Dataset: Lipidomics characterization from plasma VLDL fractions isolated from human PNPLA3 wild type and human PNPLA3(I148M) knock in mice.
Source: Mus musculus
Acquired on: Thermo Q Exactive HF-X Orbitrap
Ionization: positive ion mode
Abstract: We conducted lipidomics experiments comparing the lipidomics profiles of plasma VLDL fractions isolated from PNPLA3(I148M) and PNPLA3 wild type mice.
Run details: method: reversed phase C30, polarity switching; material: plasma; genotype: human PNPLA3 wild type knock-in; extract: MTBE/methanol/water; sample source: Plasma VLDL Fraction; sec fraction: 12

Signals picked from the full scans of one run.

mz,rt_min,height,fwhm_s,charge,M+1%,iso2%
369.3839,2.41,1.5e5,18,-,-,-
379.0137,2.44,2.6e5,3,-,-,-
448.3377,2.47,9.8e4,87,-,-,-
329.2108,2.50,2.8e5,10,1,26,-
445.4365,2.51,4.3e5,9,1,26,-
634.4533,2.51,9.6e4,14,-,-,-
520.3391,2.53,1.6e5,11,-,-,-
758.5693,2.55,1.3e5,10,-,-,-
311.2190,2.57,2.2e5,10,-,-,-
429.4053,2.57,1.4e5,11,-,-,-
590.4271,2.57,1.4e5,12,-,-,-
283.2632,2.57,1.0e5,19,-,-,-
306.2637,2.59,2.0e5,10,-,-,-
289.2373,2.59,1.8e5,11,-,-,-
546.4006,2.59,1.5e5,11,-,-,-
482.3248,2.59,1.2e5,9,-,-,-
502.3741,2.63,1.4e5,14,1,35,-
458.3478,2.65,1.2e5,13,-,-,-
432.2806,2.69,2.3e5,4,-,-,-
205.1450,2.69,2.1e5,4,-,-,-
476.3067,2.69,1.7e5,4,-,-,-
310.2740,2.69,1.4e5,12,-,-,-
266.2228,2.69,1.3e5,4,-,-,-
369.2612,2.69,1.3e5,12,-,-,-
344.2280,2.71,4.7e5,4,-,-,-
300.2017,2.71,4.5e5,4,-,-,-
256.0868,2.71,4.4e5,4,-,-,-
760.5805,2.71,4.0e5,4,1,29,-
443.3346,2.71,3.9e5,4,-,-,-
201.0083,2.71,3.7e5,4,-,-,-
388.2542,2.71,3.6e5,4,-,-,-
228.0076,2.71,3.4e5,4,-,-,-
487.3610,2.71,3.0e5,4,-,-,-
224.0118,2.71,2.9e5,4,-,-,-
429.3191,2.71,2.5e5,4,-,-,-
531.3874,2.71,2.4e5,4,-,-,-
415.3033,2.71,2.4e5,6,-,-,-
371.2769,2.71,2.4e5,4,-,-,-
399.3084,2.71,2.1e5,4,-,-,-
203.1391,2.71,2.1e5,4,-,-,-
327.2016,2.71,1.3e5,5,-,-,-
369.3493,2.71,1.2e5,4,-,-,-
211.0926,2.71,1.2e5,7,-,-,-
385.2928,2.71,9.9e4,6,-,-,-
230.1243,2.71,9.5e4,9,-,-,-
316.2636,2.72,1.6e5,9,-,-,-
455.4208,2.72,9.7e4,17,-,-,-
315.2294,2.74,4.1e5,10,1,22,-
275.2369,2.74,2.2e5,10,-,-,-
266.2842,2.74,1.8e5,13,-,-,-
338.3053,2.74,1.2e5,11,-,-,-
228.2323,2.80,3.9e5,9,-,-,-
284.3310,2.87,2.9e5,10,1,24,-
427.2454,2.93,1.3e5,12,1,37,-
503.4785,2.95,3.7e5,11,1,34,-
422.2899,2.96,1.1e5,9,-,-,-
286.3103,2.99,3.3e5,9,1,20,-
619.4441,3.01,1.4e5,21,-,-,-
688.5211,3.07,3.6e5,272,-,-,-
311.2555,3.07,2.1e5,40,-,-,-
306.3001,3.13,1.2e5,36,-,-,-
242.2842,3.19,2.3e5,7,-,-,-
312.3260,3.20,2.9e5,8,1,24,-
485.4680,3.22,1.5e5,10,-,-,-
427.2456,3.28,1.1e5,13,-,-,-
407.3360,3.32,1.0e5,20,-,-,-
371.3996,3.34,9.9e4,16,-,-,-
469.3138,3.35,3.8e5,10,1,22,-
720.5265,3.35,1.1e5,6,-,-,-
676.5000,3.37,1.6e5,10,1,51,-
551.3814,3.38,3.7e5,9,1,30,-
363.3104,3.38,2.2e5,14,-,-,-
652.4179,3.38,1.3e5,8,-,-,-
268.2998,3.40,4.5e5,9,1,20,-
381.3404,3.40,1.3e5,18,-,-,-
242.2478,3.41,1.8e5,10,-,-,-
276.1666,3.41,9.7e4,66,-,-,-
319.2842,3.43,2.0e5,37,-,-,-
632.4735,3.46,3.3e5,9,1,39,-
275.2580,3.47,1.2e5,9,-,-,-
297.2400,3.49,2.8e5,10,-,-,-
292.2844,3.49,1.2e5,9,-,-,-
486.3460,3.53,9.5e4,8,-,-,-
270.2791,3.58,1.1e5,11,-,-,-
483.3680,3.59,9.6e4,5,-,-,-
684.4453,3.62,2.5e5,13,1,39,-
439.3416,3.65,2.9e5,8,1,23,-
352.2846,3.67,1.1e5,10,-,-,-
637.3057,3.68,2.9e5,13,1,33,-
461.3237,3.68,1.4e5,9,-,-,-
417.2975,3.70,4.4e5,9,1,28,-
440.3721,3.70,1.2e5,7,-,-,-
339.2524,3.70,1.1e5,13,-,-,-
395.3155,3.71,1.3e5,8,-,-,-
368.3159,3.73,1.1e5,13,-,-,-
270.2791,4.03,1.0e5,12,-,-,-
299.2581,4.23,1.3e5,13,-,-,-
425.2665,4.23,1.2e5,12,-,-,-
285.2981,4.25,2.5e5,150,-,-,-
407.2556,4.25,1.3e5,10,-,-,-
447.2485,4.26,1.3e5,12,-,-,-
256.2634,4.31,1.7e5,9,-,-,-
201.0083,4.31,1.1e5,36,-,-,-
554.1764,4.37,2.0e5,21,1,48,39
371.1012,4.38,1.4e5,22,-,-,-
368.4250,4.46,1.6e5,44,1,33,-
314.3416,4.47,3.3e5,8,1,22,-
761.5820,4.49,1.1e5,35,-,-,-
716.5520,4.61,3.5e5,71,1,42,-
374.3629,4.61,1.0e5,10,-,-,-
385.3787,4.65,3.4e5,11,1,32,-
487.4834,4.68,1.1e5,9,-,-,-
650.4395,4.73,1.3e5,21,1,36,-
270.3154,4.79,1.8e5,8,-,-,-
524.3714,4.97,3.7e5,12,1,28,-
325.2711,5.01,4.0e5,10,1,26,-
303.2893,5.03,1.1e5,9,-,-,-
391.3416,5.16,2.0e5,12,-,-,-
364.3421,5.25,3.0e5,29,1,25,-
431.3845,5.66,3.0e5,16,1,23,-
430.3643,5.66,2.7e5,17,1,22,-
424.2823,5.68,9.7e4,12,-,-,-
642.5157,5.75,1.3e5,11,1,44,-
598.4894,5.86,2.2e5,11,-,-,-
554.4631,5.93,2.4e5,10,1,26,-
564.4475,5.98,1.0e5,8,-,-,-
510.4370,6.02,2.2e5,11,-,-,-
520.4215,6.08,1.3e5,7,-,-,-
317.3049,6.12,1.7e5,9,-,-,-
628.1952,6.14,3.1e5,16,1,51,38
466.4108,6.14,2.3e5,11,1,29,-
334.3314,6.14,1.3e5,9,-,-,-
261.1307,6.15,4.7e5,4,-,-,-
226.0121,6.15,3.9e5,4,-,-,-
305.1570,6.15,3.6e5,4,-,-,-
443.3345,6.15,3.1e5,4,-,-,-
388.2545,6.15,3.1e5,4,-,-,-
256.0868,6.15,3.0e5,4,-,-,-
201.0084,6.15,2.5e5,4,-,-,-
432.2806,6.15,2.2e5,4,-,-,-
224.0118,6.15,2.1e5,4,-,-,-
487.3610,6.15,2.0e5,4,-,-,-
429.3191,6.15,1.7e5,4,-,-,-
415.3032,6.15,1.7e5,5,-,-,-
228.0076,6.15,1.5e5,4,-,-,-
531.3874,6.15,1.5e5,7,-,-,-
298.2741,6.15,1.5e5,8,-,-,-
524.3691,6.15,1.3e5,8,-,-,-
457.3502,6.15,1.2e5,5,-,-,-
207.1493,6.15,1.1e5,5,-,-,-
280.0967,6.15,1.1e5,5,-,-,-
422.3842,6.26,1.8e5,10,-,-,-
305.1571,6.30,2.4e5,4,-,-,-
266.2229,6.30,1.7e5,5,-,-,-
211.1442,6.30,1.1e5,42,-,-,-
378.3579,6.33,1.1e5,100,-,-,-
378.3211,6.51,9.5e4,23,-,-,-
474.3906,6.55,3.2e5,114,-,-,-
301.1620,6.55,1.0e5,107,-,-,-
323.1826,6.55,9.7e4,55,-,-,-
223.0699,6.57,1.8e5,11,-,-,-
732.5473,6.60,2.7e5,260,-,-,-
406.3292,6.61,4.0e5,129,-,-,-
211.1692,6.61,1.1e5,175,-,-,-
703.5403,6.63,2.6e5,235,-,-,-
298.3105,6.63,2.2e5,5,-,-,-
310.3105,6.63,1.9e5,12,-,-,-
368.4252,6.63,1.4e5,24,-,-,-
386.3266,6.63,1.0e5,106,-,-,-
398.3629,6.63,1.0e5,42,-,-,-
384.3472,6.64,3.2e5,119,-,-,-
368.3160,6.66,9.7e4,79,-,-,-
279.1065,6.67,9.8e4,53,-,-,-
407.3341,6.69,1.2e5,158,-,-,-
448.3376,6.69,1.2e5,43,-,-,-
733.5507,6.70,1.3e5,61,-,-,-
450.3790,6.70,1.2e5,57,-,-,-
265.2023,6.70,1.1e5,23,-,-,-
834.6157,6.72,1.5e5,59,-,-,-
356.9093,6.72,1.1e5,181,-,-,-
364.3054,6.73,1.4e5,85,-,-,-
227.1870,6.73,1.2e5,31,-,-,-
790.5898,6.75,2.6e5,59,-,-,-
421.3521,6.75,1.1e5,117,-,-,-
480.3905,6.76,9.9e4,12,-,-,-
408.3323,6.79,1.3e5,96,-,-,-
496.3856,6.79,1.2e5,62,-,-,-
397.3291,6.79,1.1e5,7,-,-,-
820.5998,6.79,9.6e4,53,-,-,-
601.4719,6.80,2.2e5,58,-,-,-
392.3734,6.80,1.5e5,10,-,-,-
804.6051,6.80,1.4e5,74,-,-,-
450.3579,6.82,1.6e5,10,-,-,-
542.4268,6.82,1.1e5,137,-,-,-
208.1696,6.82,1.1e5,136,-,-,-
375.3470,6.82,1.0e5,6,-,-,-
227.2118,6.82,9.8e4,131,-,-,-
803.5437,6.83,4.1e5,6,1,54,-
464.3375,6.83,1.0e5,6,-,-,-
436.3420,6.85,4.1e5,8,1,29,-
429.2402,6.85,3.9e5,7,1,28,-
479.3485,6.85,3.7e5,8,1,41,-
529.3252,6.85,1.8e5,8,-,-,-
279.1584,6.85,1.7e5,14,-,-,-
435.3219,6.85,1.7e5,8,-,-,-
452.3582,6.85,1.4e5,82,-,-,-
209.0809,6.85,1.2e5,9,-,-,-
746.5628,6.86,4.1e5,232,1,48,-
776.5736,6.86,1.7e5,40,-,-,-
791.5929,6.86,1.2e5,54,-,-,-
572.4644,6.86,1.1e5,67,-,-,-
339.3735,6.88,1.3e5,53,-,-,-
340.3322,6.88,1.0e5,19,-,-,-
244.1657,6.89,1.2e5,47,-,-,-
689.5248,6.91,1.5e5,77,-,-,-
224.8006,6.92,9.8e4,36,-,-,-
470.3512,6.95,1.1e5,34,-,-,-
388.3421,6.97,3.9e5,6,1,25,-
459.3793,6.97,1.2e5,19,-,-,-
216.1457,6.97,1.0e5,92,-,-,-
392.3368,7.00,1.2e5,55,-,-,-
717.6126,7.01,1.7e5,60,-,-,-
345.1883,7.01,1.1e5,60,-,-,-
424.8968,7.04,1.1e5,36,-,-,-
531.3872,7.04,9.5e4,14,-,-,-
351.3298,7.05,1.8e5,151,-,-,-
480.4263,7.05,1.1e5,6,-,-,-
455.3774,7.05,1.0e5,66,-,-,-
406.3529,7.05,9.9e4,65,-,-,-
240.1808,7.05,9.7e4,18,-,-,-
312.3259,7.07,2.0e5,6,-,-,-
720.6530,7.07,1.1e5,86,-,-,-
306.0313,7.07,1.0e5,17,-,-,-
760.6973,7.08,1.3e5,6,-,-,-
528.4381,7.11,1.1e5,50,-,-,-
436.3998,7.14,1.7e5,5,-,-,-
396.3471,7.14,1.1e5,4,-,-,-
270.1559,7.14,9.9e4,16,-,-,-
740.5780,7.16,2.1e5,46,-,-,-
365.1926,7.16,9.7e4,5,-,-,-
616.4907,7.17,1.1e5,51,-,-,-
231.1350,7.17,1.0e5,19,-,-,-
701.6912,7.20,1.1e5,45,-,-,-
769.7148,7.22,1.8e5,41,-,-,-
716.6303,7.22,1.7e5,46,-,-,-
666.6018,7.22,1.5e5,87,-,-,-
283.2129,7.22,1.0e5,32,-,-,-
726.6920,7.25,1.3e5,26,-,-,-
279.1065,7.25,1.1e5,30,-,-,-
771.6728,7.26,9.7e4,32,-,-,-
420.3683,7.28,1.6e5,111,-,-,-
392.3735,7.28,1.1e5,10,-,-,-
475.3937,7.28,1.1e5,91,-,-,-
683.6093,7.31,3.7e5,44,1,50,-
370.3318,7.31,1.1e5,19,-,-,-
746.6776,7.32,4.7e5,48,1,65,20
719.6498,7.32,4.6e5,42,-,-,-
290.2838,7.32,2.2e5,6,-,-,-
762.6938,7.34,1.4e5,26,-,-,-
327.1777,7.34,1.0e5,72,-,-,-
770.7182,7.34,1.0e5,34,-,-,-
665.5971,7.35,3.6e5,40,-,-,-
791.6897,7.37,1.7e5,44,-,-,-
680.6385,7.37,1.6e5,44,-,-,-
786.6862,7.37,1.3e5,44,-,-,-
353.3026,7.37,1.2e5,7,-,-,-
785.6881,7.37,1.0e5,26,-,-,-
760.6959,7.38,1.5e5,14,-,-,-
437.3609,7.39,1.8e5,73,-,-,-
265.0908,7.39,1.1e5,51,-,-,-
739.5740,7.41,3.6e5,94,-,-,-
702.2141,7.41,3.5e5,9,-,-,-
703.2147,7.41,2.9e5,9,1,67,28
875.7566,7.41,1.7e5,28,-,-,-
759.6733,7.41,1.7e5,25,-,-,-
740.7009,7.41,1.0e5,33,-,-,-
707.1693,7.42,1.1e5,8,-,-,-
455.2964,7.46,1.2e5,79,-,-,-
216.1457,7.47,1.2e5,15,-,-,-
256.2271,7.47,1.0e5,89,-,-,-
266.1728,7.54,1.6e5,136,-,-,-
457.2771,7.54,1.1e5,60,-,-,-
478.4106,7.56,1.3e5,136,-,-,-
432.2385,7.56,1.1e5,19,-,-,-
309.1674,7.56,1.1e5,49,-,-,-
762.6934,7.56,9.7e4,31,-,-,-
761.6935,7.62,2.1e5,76,-,-,-
510.4034,7.62,1.0e5,43,-,-,-
760.6958,7.65,1.7e5,33,-,-,-
295.2244,7.65,1.1e5,28,-,-,-
679.6356,7.66,2.9e5,90,-,-,-
725.6876,7.66,2.4e5,20,1,35,-
470.4207,7.75,1.8e5,27,-,-,-
786.6860,7.75,1.2e5,21,-,-,-
785.6885,7.76,1.0e5,6,-,-,-
492.4027,7.78,1.5e5,19,-,-,-
409.3121,7.85,2.0e5,141,-,-,-
266.1386,7.88,1.1e5,138,-,-,-
291.2723,7.93,9.5e4,32,-,-,-
419.3154,7.97,1.9e5,72,-,-,-
361.1840,7.97,9.6e4,14,-,-,-
487.3608,8.00,9.9e4,16,-,-,-
338.2174,8.03,1.1e5,55,-,-,-
339.3452,8.07,3.9e5,137,-,-,-
404.3314,8.07,1.2e5,155,-,-,-
217.1546,8.09,9.5e4,12,-,-,-
213.1710,8.12,1.0e5,129,-,-,-
343.2244,8.12,9.6e4,10,-,-,-
675.6771,8.13,9.5e4,47,-,-,-
424.8969,8.15,9.7e4,40,-,-,-
287.1467,8.21,1.0e5,56,-,-,-
441.2978,8.24,2.3e5,59,1,38,-
250.1298,8.24,9.5e4,20,-,-,-
487.3609,8.35,1.7e5,11,-,-,-
256.0868,8.35,1.4e5,13,-,-,-
510.4038,8.35,1.2e5,25,-,-,-
304.2999,8.35,1.2e5,14,-,-,-
298.2739,8.35,1.1e5,8,-,-,-
370.3316,8.35,1.0e5,27,-,-,-
496.3852,8.37,1.0e5,35,-,-,-
293.2088,8.38,1.0e5,72,-,-,-
323.1457,8.40,1.0e5,44,-,-,-
423.3451,8.41,2.2e5,152,-,-,-
751.6335,8.44,3.7e5,12,1,54,-
223.0700,8.44,3.3e5,8,-,-,-
760.6663,8.44,2.1e5,11,-,-,-
709.6822,8.44,1.5e5,51,1,55,-
225.0655,8.44,1.4e5,10,-,-,-
277.0693,8.44,1.3e5,50,-,-,-
437.1933,8.44,9.9e4,22,-,-,-
283.2128,8.53,1.0e5,61,-,-,-
361.3272,8.59,1.2e5,106,-,-,-
781.1882,8.62,1.3e5,4,1,44,-
776.2328,8.64,3.3e5,9,1,69,60
697.6581,8.64,9.8e4,30,-,-,-
444.3237,8.68,1.2e5,7,-,-,-
328.2846,8.68,1.1e5,188,-,-,-
335.2555,8.68,1.0e5,19,-,-,-
689.5245,8.72,9.5e4,192,-,-,-
717.6135,8.83,9.6e4,23,-,-,-
656.5107,8.84,3.1e5,17,1,46,-
661.4656,8.87,2.7e5,15,1,45,-
204.1240,9.09,9.7e4,50,-,-,-
291.2535,9.09,9.7e4,166,-,-,-
327.2017,9.12,1.1e5,77,-,-,-
385.2927,9.14,9.9e4,62,-,-,-
202.1438,9.17,1.7e5,230,-,-,-
266.1385,9.17,1.1e5,102,-,-,-
302.2337,9.18,1.1e5,248,-,-,-
291.2723,9.20,9.7e4,22,-,-,-
215.0791,9.21,2.3e5,383,-,-,-
226.0121,9.28,1.2e5,20,-,-,-
834.6150,9.30,9.7e4,95,-,-,-
682.5262,9.33,9.9e4,4,-,-,-
255.1450,9.43,1.1e5,248,-,-,-
512.5041,9.51,1.8e5,60,-,-,-
626.2159,9.61,1.3e5,15,-,-,-
567.4922,9.65,9.8e4,23,-,-,-
340.3322,9.65,9.6e4,32,-,-,-
340.3574,9.67,4.2e5,6,1,29,-
447.3452,9.70,2.1e5,48,-,-,-
786.6334,9.71,1.2e5,7,-,-,-
419.3151,9.74,9.8e4,30,-,-,-
339.2140,9.79,1.0e5,89,-,-,-
322.2529,9.80,1.2e5,6,-,-,-
747.5665,9.80,1.1e5,213,-,-,-
209.1649,9.82,1.1e5,246,-,-,-
271.1764,9.83,1.0e5,42,-,-,-
852.2511,9.86,1.8e5,6,1,47,-
850.2523,9.87,2.2e5,8,-,-,-
851.2526,9.87,2.0e5,8,-,-,-
322.2530,9.93,1.3e5,5,-,-,-
287.1827,9.99,1.1e5,54,-,-,-
293.2088,10.01,1.0e5,149,-,-,-
546.4886,10.02,1.0e5,49,-,-,-
240.1706,10.02,9.9e4,42,-,-,-
395.3503,10.04,4.0e5,93,-,-,-
424.8968,10.10,9.8e4,135,-,-,-
249.1464,10.11,9.5e4,43,-,-,-
786.6329,10.16,1.4e5,7,-,-,-
356.9093,10.18,1.5e5,182,-,-,-
546.4885,10.20,9.8e4,21,-,-,-
487.3609,10.21,1.0e5,27,-,-,-
378.3210,10.23,1.1e5,32,-,-,-
639.5829,10.24,1.7e5,42,-,-,-
745.6575,10.26,4.1e5,53,-,-,-
695.5492,10.29,1.1e5,27,-,-,-
640.5858,10.29,9.5e4,14,-,-,-
674.6201,10.30,4.2e5,38,1,46,-
746.6581,10.30,2.3e5,21,-,-,-
528.4992,10.30,1.1e5,46,-,-,-
339.3734,10.30,9.6e4,22,-,-,-
638.6281,10.36,2.9e5,31,-,-,-
567.4920,10.38,1.1e5,11,-,-,-
327.2017,10.38,1.0e5,26,-,-,-
716.6370,10.41,1.0e5,6,-,-,-
225.1961,10.42,9.5e4,114,-,-,-
494.4766,10.45,2.4e5,186,-,-,-
660.6091,10.47,2.6e5,34,-,-,-
717.6140,10.47,1.4e5,197,-,-,-
